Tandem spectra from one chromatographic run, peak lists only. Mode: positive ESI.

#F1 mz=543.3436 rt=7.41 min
strong (>30%): 487.277
medium (5-30%): 104.105 105.111 184.071 341.301 488.283 506.357 524.362 543.344
weak (<5%): 146.982 284.307 353.309 441.312 459.242 477.228 487.353 525.371 534.248

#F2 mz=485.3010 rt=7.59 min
strong (>30%): 445.266
medium (5-30%): 176.993 341.298 427.256 446.268 461.230 479.243
weak (<5%): 118.082 145.999 195.002 228.973 246.984 290.945 308.945 312.326 313.268 342.307 365.294 374.974 445.412 480.249 483.263

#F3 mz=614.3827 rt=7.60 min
strong (>30%): 138.053 168.066 186.076 204.084 264.270 520.508
medium (5-30%): 126.054 139.053 144.069 169.082 241.072 256.265 265.269 282.274 309.185 366.141 415.279 440.223 490.494 502.502 521.516 577.515

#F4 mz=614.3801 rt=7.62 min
strong (>30%): 138.053 168.066 186.077 204.086 264.268 265.271 520.507 521.514
medium (5-30%): 127.055 139.058 205.087 251.128 252.263 266.277 282.276 283.279 366.140 431.213 490.497 502.502
weak (<5%): 504.509 597.450

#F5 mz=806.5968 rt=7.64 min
strong (>30%): 184.071
medium (5-30%): 146.985 185.074 265.247 337.275 361.276 605.546 606.550 625.527
weak (<5%): 161.134 204.089 209.006 311.259 338.118 339.278 363.310 435.731 472.356 603.537 667.587 746.533 804.528

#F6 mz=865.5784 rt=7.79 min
strong (>30%): 184.073 603.537 604.541 605.548 606.564
medium (5-30%): 95.083 123.121 179.177 232.202 265.256 266.255 341.308 519.315 521.503 561.343 575.447 601.494 602.518 605.486 607.545 661.325 668.916

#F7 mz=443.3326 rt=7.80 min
strong (>30%): 443.333
medium (5-30%): 107.079 140.067 154.944 163.107 182.121 194.943 264.256 265.139 344.335
weak (<5%): 164.918 188.930 241.936 267.109 400.282 400.398

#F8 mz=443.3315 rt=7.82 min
strong (>30%): 443.330
medium (5-30%): 149.947 184.071 208.928 241.066 246.984 353.181 363.230 427.386 439.204
weak (<5%): 402.367

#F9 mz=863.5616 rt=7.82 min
strong (>30%): 184.074 603.535 605.550
medium (5-30%): 83.084 135.106 215.084 262.056 264.262 265.251 313.274 341.293 467.225 601.514 602.522 604.540 606.549 634.578 746.612
weak (<5%): 247.165 338.274 361.290 675.533

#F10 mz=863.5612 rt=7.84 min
strong (>30%): 184.072 601.519 603.534 604.539 605.550
medium (5-30%): 95.084 163.110 165.096 208.003 241.151 264.260 265.259 299.259 314.273 520.506 549.354 599.492 600.507 602.525 606.547 607.556 678.549

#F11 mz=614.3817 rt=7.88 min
strong (>30%): 138.053 168.064 204.085 264.268 502.493 520.506
medium (5-30%): 139.056 144.066 186.076 205.090 252.264 253.272 265.269 282.278 366.136 490.495 503.498 521.512 522.509
weak (<5%): 126.055 169.065 266.280

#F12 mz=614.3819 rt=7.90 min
strong (>30%): 138.053 168.064 186.078 204.085 264.268 520.508
medium (5-30%): 126.055 144.064 169.066 252.263 265.268 282.275 366.142 490.500 502.494 503.508 504.512 521.508 522.517
weak (<5%): 139.051 205.102 367.148

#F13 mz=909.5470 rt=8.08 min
strong (>30%): 184.072 283.020 909.543
medium (5-30%): 187.149 211.143 284.019 285.026 286.996 342.309 423.345 488.302 501.261 627.534 627.830 628.533 629.544 630.561 632.609 649.513 650.506 747.471 906.529

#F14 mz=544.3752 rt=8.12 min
strong (>30%): 319.109 375.171
medium (5-30%): 189.165 295.038 309.142 320.111 372.364 376.182 390.384 431.232 431.282 461.260 487.288
weak (<5%): 95.077 115.034 133.103 184.077 248.240 306.314 361.073 391.383 441.245

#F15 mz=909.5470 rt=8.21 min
strong (>30%): 184.072 283.019 909.545
medium (5-30%): 122.068 221.243 263.204 284.021 425.225 627.534 628.536 629.548 630.544 631.550 649.505 650.527 651.484 651.534 655.585 834.816 906.720 907.518 907.745

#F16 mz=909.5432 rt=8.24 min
strong (>30%): 184.070 283.019 629.548 909.550
medium (5-30%): 127.109 185.070 280.994 287.242 301.033 341.303 382.234 627.527 627.566 630.550 631.562 632.568 649.510 653.550 847.976 906.718 907.516 907.698

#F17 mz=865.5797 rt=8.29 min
strong (>30%): 184.073 603.534 604.533 605.548 606.552
medium (5-30%): 86.099 97.098 155.005 166.086 177.121 185.078 195.135 264.264 265.254 282.063 341.303 362.274 497.305 601.528 604.288 607.557 721.379

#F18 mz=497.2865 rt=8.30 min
strong (>30%): 497.286
medium (5-30%): 123.037 142.025 184.073 273.262 310.105 322.345 329.240
weak (<5%): 173.130 174.129 181.086 195.058 216.978 226.136 237.107 250.150 251.156 254.142 323.341 324.178 338.347 341.299

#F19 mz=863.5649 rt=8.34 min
strong (>30%): 184.072 603.532 604.538 605.544
medium (5-30%): 135.112 139.114 159.088 185.075 186.076 262.052 264.279 267.270 341.300 399.333 460.261 467.392 600.505 601.523 602.532 606.547 859.596 861.645

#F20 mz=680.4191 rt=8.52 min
strong (>30%): 184.070 495.263 551.323 680.421
medium (5-30%): 80.051 168.068 185.078 313.299 324.178 417.194 437.207 439.197 495.396 496.271 536.472 538.532 607.391 608.379 663.452 664.458 678.431 678.466

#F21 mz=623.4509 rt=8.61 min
strong (>30%): 133.085 177.112 221.140 620.505 621.499
medium (5-30%): 89.063 97.063 104.105 134.090 135.101 144.071 166.092 169.192 175.095 225.256 339.183 384.345 391.188 502.815 503.314 505.276 613.335

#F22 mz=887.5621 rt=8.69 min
strong (>30%): 184.071 341.300 627.535 628.538 629.549
medium (5-30%): 185.071 203.175 283.016 342.304 395.317 460.257 611.527 625.516 626.523 630.559 701.527 827.003 885.550
weak (<5%): 159.115 204.182 340.289 704.558

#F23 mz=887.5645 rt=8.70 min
strong (>30%): 184.072 341.304 627.536 628.536 629.547
medium (5-30%): 121.100 161.130 203.180 269.228 283.020 342.319 361.280 530.847 563.346 625.528 626.523 630.557 631.556 632.571 884.745 885.547 885.720

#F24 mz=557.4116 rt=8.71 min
strong (>30%): 133.087 177.111 221.143 340.319
medium (5-30%): 89.056 102.063 118.077 124.083 134.088 173.154 175.116 178.114 199.124 210.112 283.168 284.269 311.309 341.328 366.329 424.389 525.299 548.908

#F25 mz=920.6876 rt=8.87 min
strong (>30%): 133.085 177.108
medium (5-30%): 89.059 99.113 117.092 131.064 133.124 134.091 221.136 225.257 239.155 283.168 327.210 351.212 357.338 564.642 565.293 642.501 679.415 680.422 903.640 903.707

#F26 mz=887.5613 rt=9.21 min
strong (>30%): 184.072 627.533
medium (5-30%): 185.074 283.020 341.304 625.521 628.538 629.545 630.551 770.602 883.731 884.745 885.753
weak (<5%): 186.077 269.228 339.291 342.311 626.522 631.569 771.604 885.666 887.561

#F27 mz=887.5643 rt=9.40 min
strong (>30%): 184.071
medium (5-30%): 185.072 287.228 341.309 625.519 627.534 628.534 629.548 707.588 883.728 884.741 885.763
weak (<5%): 123.148 137.129 145.099 342.314 343.276 385.281 630.532 866.426 884.689 885.543

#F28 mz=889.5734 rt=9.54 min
strong (>30%): 184.073
medium (5-30%): 130.059 131.086 177.169 185.073 201.207 341.299 389.302 394.168 603.545 621.090 627.542 628.547 629.545 630.548 631.565 743.600 770.632 772.605 773.647 783.779 885.756

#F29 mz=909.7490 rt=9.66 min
strong (>30%): 184.072
medium (5-30%): 186.079 283.020 634.888 906.727 907.765
weak (<5%): 179.177 182.097 185.074 260.095 365.316 490.040 518.367 577.345 846.721 851.656 859.604 905.710 907.719

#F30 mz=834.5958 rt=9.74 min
strong (>30%): 184.072 492.475
medium (5-30%): 185.074 236.237 264.267 361.270 474.465 493.477 817.585 834.598
weak (<5%): 146.980 186.074 237.240 265.271 282.278 475.467 651.531 695.634 816.585 830.710 831.703 832.714

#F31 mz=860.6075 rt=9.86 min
strong (>30%): 184.072 262.251 518.492
medium (5-30%): 185.075 263.252 500.487 519.496 520.496 842.599 856.713 857.719
weak (<5%): 186.079 250.254 280.262 387.286 488.482 489.482 501.483 519.572 603.531 843.592 858.726

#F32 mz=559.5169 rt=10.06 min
strong (>30%): 559.518
medium (5-30%): 364.252 538.437 557.439

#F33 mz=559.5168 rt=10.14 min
strong (>30%): 559.518
medium (5-30%): 117.062 339.662
weak (<5%): 557.440

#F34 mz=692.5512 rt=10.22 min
strong (>30%): 184.071
medium (5-30%): 185.078 249.046 308.149 309.159 549.505 550.526 551.505 633.465 654.294 689.466

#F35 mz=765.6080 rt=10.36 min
strong (>30%): 184.072 761.588 762.590
medium (5-30%): 185.075 763.597
weak (<5%): 186.077 627.541

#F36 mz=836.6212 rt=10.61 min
strong (>30%): 184.072
medium (5-30%): 86.099 139.098 146.982 185.083 337.276 361.275 362.269 363.284 364.296 442.245 631.554 651.538 652.597 653.557 696.661 776.600 777.541 778.597 833.633 834.588 834.650

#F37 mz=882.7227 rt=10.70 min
strong (>30%): 184.071
medium (5-30%): 185.072 879.698
weak (<5%): 252.284 264.269 283.014 305.980 390.305 419.253 419.348 516.409 536.504 673.647 826.601 878.741 880.727

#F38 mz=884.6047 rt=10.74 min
strong (>30%): 184.072 884.610
medium (5-30%): 185.080 881.724 882.704
weak (<5%): 89.057 257.247 365.158 586.512 599.502 627.528

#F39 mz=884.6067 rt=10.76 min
strong (>30%): 184.072 884.604
medium (5-30%): 880.711 882.716
weak (<5%): 173.116 185.072 203.149 207.996 482.323 633.434 725.525 883.092

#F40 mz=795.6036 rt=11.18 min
strong (>30%): 184.072
medium (5-30%): 146.979 185.077 589.558 735.527 736.533 795.612
weak (<5%): 590.557 611.534 737.534 792.591

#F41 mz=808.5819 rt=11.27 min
strong (>30%): 146.979 184.071
medium (5-30%): 623.502 624.507 625.510 626.518 627.532 747.492 749.508 751.527 806.566 808.581
weak (<5%): 86.094 185.075 337.273 467.246 601.518 603.533 605.543 628.534 748.493 750.509

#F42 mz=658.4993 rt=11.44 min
strong (>30%): 546.376 656.485 658.495
medium (5-30%): 180.142 235.088 265.120 309.287 315.218 343.176 351.185 369.193 432.230 433.290 440.718 448.317 489.321 544.366 655.491
weak (<5%): 297.203 319.220 546.244

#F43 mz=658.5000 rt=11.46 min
strong (>30%): 546.375 656.483 658.498
medium (5-30%): 227.090 265.131 416.254 433.237 434.288 545.311 547.375 655.486
weak (<5%): 111.118 123.036 225.076 227.200 238.185 283.129 293.133 308.309 370.227 545.365 655.563

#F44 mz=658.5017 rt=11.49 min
strong (>30%): 658.502
medium (5-30%): 227.134 315.214 434.245 435.219 435.266 544.358 546.373 547.377 656.489
weak (<5%): 124.043 225.068 264.125 265.137 267.081 292.194 335.107 369.128 415.312

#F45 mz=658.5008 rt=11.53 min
strong (>30%): 546.377 658.503
medium (5-30%): 434.256 655.489
weak (<5%): 218.110 221.181 227.085 264.137 317.219 337.204 342.286 435.251 445.335 547.383 655.363 655.619 656.505

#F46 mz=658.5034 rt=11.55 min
strong (>30%): 658.500
medium (5-30%): 151.080 209.089 225.069 225.114 546.383 547.377 595.289 656.479
weak (<5%): 137.094 156.072 181.110 237.104 253.196 268.188 282.132 325.163 406.381 434.245 545.370 563.431 571.423

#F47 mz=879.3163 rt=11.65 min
strong (>30%): 184.071 879.309
medium (5-30%): 105.070 158.117 161.092 184.172 185.072 195.056 205.153 261.189 518.276 557.529 613.543 795.627 810.593 817.605 818.616 819.615 837.595 876.686 877.305 877.681

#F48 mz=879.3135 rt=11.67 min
strong (>30%): 184.072 879.320
medium (5-30%): 161.098 163.093 183.024 207.172 445.116 818.611 877.700
weak (<5%): 185.074 261.144 301.053 519.334 545.333 674.685 681.246 749.556 808.617 817.614 819.629 876.674 877.655

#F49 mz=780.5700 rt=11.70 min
strong (>30%): 184.072
medium (5-30%): 184.116 185.074 307.302 339.279 389.305 390.303 597.479 599.505 721.470 723.489
weak (<5%): 127.148 129.044 145.992 146.979 322.357 337.268 361.292 391.309 598.547 637.546 734.574

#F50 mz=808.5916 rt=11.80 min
strong (>30%): 184.072
medium (5-30%): 137.098 164.995 253.099 264.265 337.270 338.276 356.066 361.276 362.272 369.348 474.385 623.510 625.523 625.574 666.579 748.503 749.501 750.585 751.518 752.569 806.556

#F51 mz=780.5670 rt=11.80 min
strong (>30%): 184.072
medium (5-30%): 146.979 184.876 186.077 191.203 209.187 263.236 312.250 330.279 337.277 357.296 362.275 365.300 388.287 389.309 390.306 420.302 576.507 597.484 599.498 639.564 723.496

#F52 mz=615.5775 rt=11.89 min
strong (>30%): 615.576
medium (5-30%): 99.043 104.107 184.072 285.180 311.300 571.343 613.340
weak (<5%): 283.147 293.139 357.189 475.334 612.319

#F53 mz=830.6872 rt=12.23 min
strong (>30%): 184.074
medium (5-30%): 98.980 146.982 168.114 185.071 197.075 627.526 629.531 646.476 647.490 649.513 650.514 650.581 651.535 773.531 775.498 776.580 828.565
weak (<5%): 143.106 285.096 601.503 623.464

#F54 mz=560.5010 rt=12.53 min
strong (>30%): 560.501
weak (<5%): 196.089 203.079 209.117 261.042 264.266 274.216 319.184 337.230 342.248 349.195 375.264 473.203 558.509

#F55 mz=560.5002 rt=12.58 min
strong (>30%): 560.502
weak (<5%): 107.081 108.053 115.073 132.100 149.090 177.089 181.085 189.116 264.261 266.173 280.264 376.393 403.397 407.215 433.247 445.347 454.282 471.251 495.304 523.386 557.462

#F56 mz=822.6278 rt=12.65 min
strong (>30%): 184.073
medium (5-30%): 108.086 164.013 195.005 419.314 620.611 761.562 762.548 763.577 818.604 819.603 820.510 820.606 822.621
weak (<5%): 137.060 367.313 466.398 537.290 588.431 637.552 754.534 765.580

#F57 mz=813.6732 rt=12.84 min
strong (>30%): 184.071
medium (5-30%): 146.979 605.543 757.508 758.512 809.585 810.597
weak (<5%): 86.098 98.984 185.075 207.997 337.279 611.533 612.537 626.529 627.536 633.541 751.514 752.543 755.493 811.500 811.598

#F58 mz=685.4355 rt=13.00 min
strong (>30%): 685.436
weak (<5%): 123.039 317.208 441.213 442.207 461.303 496.263 497.273 515.491 552.331 553.339 608.401 609.394 665.476 682.603

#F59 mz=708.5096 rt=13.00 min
strong (>30%): 184.072 495.266 551.329 607.393 608.400 663.455 664.457
medium (5-30%): 496.271 552.329 553.337 609.400 653.456 708.505
weak (<5%): 123.077 185.069 186.072 383.130 469.403 554.332 665.462 706.451 706.595

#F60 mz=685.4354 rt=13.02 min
strong (>30%): 685.436
weak (<5%): 317.206 439.201 496.271 497.269 552.333 553.337 608.396 609.395 664.454 665.462

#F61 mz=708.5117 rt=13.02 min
strong (>30%): 495.267 551.328 607.391 608.394 663.453 664.452
medium (5-30%): 184.073 496.268 552.336 553.333 609.394 665.463
weak (<5%): 439.204 497.271 607.495

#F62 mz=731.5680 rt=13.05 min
strong (>30%): 184.072
medium (5-30%): 337.276 338.275 339.287 340.292 686.436 687.440 688.448
weak (<5%): 165.162 184.105 185.075 265.256 390.278 392.283 466.331 551.329 587.540 591.568 670.481 728.521 729.558

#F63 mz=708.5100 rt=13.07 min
strong (>30%): 495.265 551.327 607.389 608.392 663.450 664.453
medium (5-30%): 184.071 439.201 496.268 552.329 553.331 609.398 665.458 708.508
weak (<5%): 497.269

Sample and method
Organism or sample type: Homo sapiens
Instrument: maXis
Material: sputum
Clinical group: cystic fibrosis
Extract: ethyl acetate and methanol
Method: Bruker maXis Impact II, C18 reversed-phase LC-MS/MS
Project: Longitudinal CF Sputum Samples
